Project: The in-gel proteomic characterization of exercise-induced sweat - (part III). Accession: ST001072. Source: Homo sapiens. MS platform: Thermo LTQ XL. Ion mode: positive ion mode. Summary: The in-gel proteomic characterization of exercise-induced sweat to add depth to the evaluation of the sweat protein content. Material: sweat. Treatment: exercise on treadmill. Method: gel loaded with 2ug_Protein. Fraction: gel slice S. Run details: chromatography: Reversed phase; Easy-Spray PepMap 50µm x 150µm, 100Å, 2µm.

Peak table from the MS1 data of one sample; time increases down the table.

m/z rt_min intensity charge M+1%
444.887 12.03 7.4e3 - -
714.808 12.03 5.1e3 - -
589.852 12.03 4.9e3 - -
480.902 12.03 4.8e3 - -
593.845 12.03 4.1e3 - -
797.851 12.03 3.9e3 - -
477.916 12.03 3.7e3 - -
459.895 12.03 3.2e3 - -
601.894 12.03 2.6e3 - -
691.831 12.15 9.0e3 - -
558.873 12.15 5.5e3 - -
487.931 12.15 4.5e3 - -
590.876 12.15 4.0e3 - -
446.866 12.15 3.9e3 - -
539.939 12.15 3.5e3 - -
366.910 12.15 2.9e3 - -
722.848 12.28 1.1e4 - -
468.909 12.28 8.9e3 - -
568.869 12.28 7.3e3 - -
555.839 12.28 6.9e3 - -
364.935 12.28 6.7e3 - -
980.868 12.28 5.9e3 - -
750.816 12.28 5.4e3 - -
476.836 12.28 5.3e3 - -
843.827 12.28 4.9e3 - -
1018.738 12.28 4.8e3 - -
557.887 12.28 4.0e3 - -
405.952 12.28 3.9e3 - -
737.870 12.28 3.5e3 - -
638.859 12.40 1.3e4 - -
720.829 12.40 1.3e4 - -
846.791 12.40 1.1e4 - -
428.917 12.40 1.1e4 - -
412.908 12.40 1.1e4 - -
812.819 12.40 1.0e4 - -
451.871 12.40 9.5e3 - -
960.781 12.40 9.3e3 - -
810.823 12.40 9.2e3 - -
698.829 12.40 8.6e3 - -
830.819 12.40 8.2e3 - -
538.875 12.40 6.8e3 - -
841.830 12.40 6.0e3 - -
575.844 12.40 5.8e3 - -
1113.784 12.40 5.6e3 - -
817.843 12.40 5.2e3 - -
844.890 12.40 5.1e3 - -
611.950 12.40 5.0e3 - -
998.800 12.40 4.2e3 - -
922.913 12.40 4.0e3 - -
694.826 12.40 3.9e3 - -
881.759 12.40 3.8e3 - -
781.759 12.40 3.6e3 - -
1240.743 12.53 1.4e4 - -
588.837 12.53 1.4e4 - -
482.898 12.53 1.2e4 - -
488.870 12.53 1.1e4 - -
982.768 12.53 1.0e4 - -
989.754 12.53 1.0e4 - -
540.869 12.53 1.0e4 - -
952.815 12.53 8.9e3 - -
970.879 12.53 8.2e3 - -
658.840 12.53 8.1e3 - -
642.869 12.53 7.2e3 - -
930.785 12.53 6.8e3 - -
664.853 12.53 6.7e3 - -
524.899 12.53 6.5e3 - -
957.824 12.53 6.2e3 - -
440.910 12.53 5.0e3 - -
959.735 12.53 4.7e3 - -
734.804 12.53 4.7e3 - -
1063.842 12.53 4.6e3 - -
837.817 12.53 4.6e3 - -
857.803 12.53 4.6e3 - -
675.851 12.53 4.1e3 - -
802.829 12.53 4.1e3 - -
985.821 12.66 1.4e4 - -
676.845 12.66 1.2e4 - -
594.923 12.66 1.2e4 - -
1108.707 12.66 1.2e4 - -
956.759 12.66 1.1e4 - -
932.823 12.66 9.9e3 - -
691.875 12.66 9.7e3 - -
1076.755 12.66 8.7e3 - -
714.777 12.66 8.5e3 - -
1102.774 12.66 8.2e3 - -
614.839 12.66 8.0e3 - -
964.807 12.66 7.6e3 - -
836.838 12.66 7.2e3 - -
599.870 12.66 6.8e3 - -
820.786 12.66 6.8e3 - -
530.877 12.66 6.1e3 - -
724.881 12.66 6.1e3 - -
584.831 12.66 6.0e3 - -
896.752 12.66 5.5e3 - -
1124.757 12.66 5.4e3 - -
856.805 12.66 5.2e3 - -
452.899 12.66 5.2e3 - -
520.851 12.66 4.7e3 - -
1232.681 12.66 4.5e3 - -
1024.763 12.66 4.4e3 - -
